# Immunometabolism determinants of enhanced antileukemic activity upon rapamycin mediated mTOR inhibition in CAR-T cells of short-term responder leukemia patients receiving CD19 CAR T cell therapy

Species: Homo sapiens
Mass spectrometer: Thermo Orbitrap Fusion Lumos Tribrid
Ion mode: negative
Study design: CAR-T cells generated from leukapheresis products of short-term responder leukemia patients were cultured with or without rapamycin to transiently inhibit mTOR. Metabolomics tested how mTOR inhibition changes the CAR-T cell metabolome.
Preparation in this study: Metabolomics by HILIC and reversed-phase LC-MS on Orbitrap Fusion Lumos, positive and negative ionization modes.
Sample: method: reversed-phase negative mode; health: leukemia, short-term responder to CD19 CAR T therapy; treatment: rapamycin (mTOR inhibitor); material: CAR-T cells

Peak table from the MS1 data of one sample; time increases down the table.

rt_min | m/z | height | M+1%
12.07 | 221.0041 | 3.0e5 | -
12.07 | 128.9967 | 2.3e5 | -
12.07 | 270.1710 | 1.6e5 | -
12.07 | 375.2023 | 9.9e4 | -
12.07 | 325.1655 | 7.9e4 | -
12.08 | 176.9979 | 6.0e5 | -
12.08 | 152.9969 | 5.2e5 | -
12.08 | 208.9843 | 4.9e5 | -
12.08 | 503.0360 | 8.2e4 | -
12.08 | 243.0257 | 7.8e4 | -
12.10 | 303.1814 | 1.2e5 | -
12.10 | 285.1342 | 1.1e5 | -
12.10 | 127.0011 | 8.5e4 | -
12.11 | 417.2132 | 2.0e5 | -
12.11 | 129.9364 | 1.5e5 | -
12.11 | 253.1080 | 1.5e5 | -
12.11 | 477.0388 | 8.0e4 | -
12.12 | 283.0206 | 3.1e5 | -
12.12 | 159.1027 | 3.0e5 | -
12.12 | 445.2443 | 9.5e4 | -
12.12 | 429.2130 | 8.7e4 | -
12.12 | 199.0188 | 8.1e4 | -
12.13 | 322.1298 | 4.7e5 | -
12.14 | 255.0261 | 4.4e5 | -
12.14 | 257.1758 | 2.9e5 | -
12.14 | 118.9268 | 1.3e5 | -
12.14 | 371.2074 | 1.1e5 | -
12.15 | 164.9969 | 3.4e5 | -
12.15 | 323.1501 | 2.0e5 | -
12.15 | 345.2283 | 1.4e5 | -
12.15 | 449.2394 | 9.7e4 | -
12.15 | 533.0060 | 9.3e4 | -
12.16 | 224.9793 | 1.6e5 | -
12.16 | 171.0073 | 1.4e5 | -
12.16 | 343.1761 | 1.0e5 | -
12.16 | 231.0251 | 8.2e4 | -
12.16 | 257.9134 | 8.1e4 | -
12.16 | 563.0356 | 7.9e4 | -
12.17 | 151.0401 | 3.7e5 | -
12.17 | 185.1183 | 1.8e5 | -
12.17 | 235.0199 | 1.7e5 | -
12.17 | 307.1556 | 9.3e4 | -
12.18 | 271.1549 | 3.5e5 | -
12.18 | 273.1706 | 2.3e5 | -
12.18 | 331.1763 | 1.3e5 | -
12.18 | 171.1027 | 8.5e4 | -
12.19 | 225.0158 | 1.7e5 | -
12.19 | 223.0975 | 1.7e5 | -
12.19 | 321.1344 | 1.6e5 | -
12.19 | 531.0291 | 9.0e4 | -
12.21 | 250.9948 | 6.1e5 | -
12.21 | 205.0093 | 5.4e5 | -
12.21 | 310.1637 | 4.2e5 | -
12.21 | 132.9909 | 1.6e5 | -
12.21 | 477.2339 | 1.0e5 | -
12.22 | 264.1580 | 1.5e5 | -
12.22 | 293.1391 | 1.2e5 | -
12.23 | 269.0818 | 1.7e5 | -
12.23 | 210.9825 | 1.5e5 | -
12.23 | 247.0197 | 2.0e5 | -
12.23 | 239.1289 | 1.1e5 | -
12.23 | 349.0312 | 9.1e4 | -
12.23 | 449.1499 | 8.6e4 | -
12.23 | 519.0281 | 8.6e4 | -
12.24 | 289.0109 | 6.2e5 | -
12.24 | 339.1449 | 9.3e4 | -
12.24 | 515.0352 | 8.5e4 | -
12.24 | 183.0071 | 8.3e4 | -
12.24 | 195.0447 | 7.6e4 | -
12.25 | 345.0373 | 1.6e5 | -
12.25 | 327.1810 | 8.9e4 | -
12.26 | 225.1496 | 3.8e5 | -
12.26 | 357.1918 | 1.6e5 | -
12.26 | 563.0158 | 9.9e4 | -
12.27 | 209.0818 | 4.1e5 | -
12.27 | 322.1298 | 1.2e5 | -
12.28 | 419.0344 | 8.0e4 | -
12.29 | 193.0999 | 2.2e5 | -
12.29 | 303.2177 | 1.3e5 | -
12.29 | 389.1816 | 1.2e5 | -
12.29 | 309.0368 | 9.7e4 | -
12.29 | 531.0292 | 8.4e4 | -
12.29 | 168.9918 | 8.2e4 | -
12.30 | 227.1290 | 3.1e5 | -
12.30 | 241.1446 | 2.9e5 | -
12.30 | 329.2334 | 2.1e5 | -
12.30 | 195.0071 | 1.9e5 | -
12.30 | 145.0082 | 1.8e5 | -
12.30 | 272.9802 | 1.4e5 | -
12.30 | 463.2184 | 1.3e5 | -
12.30 | 137.0020 | 1.1e5 | -
12.30 | 301.0297 | 7.7e4 | -
12.31 | 209.0037 | 5.0e5 | -
12.31 | 173.1183 | 3.2e5 | -
12.31 | 211.0975 | 1.9e5 | -
12.31 | 297.0367 | 1.5e5 | -
12.31 | 328.9865 | 7.8e4 | -
12.32 | 405.0389 | 9.9e4 | -
12.32 | 567.0100 | 8.6e4 | -
12.32 | 213.1131 | 7.8e4 | -
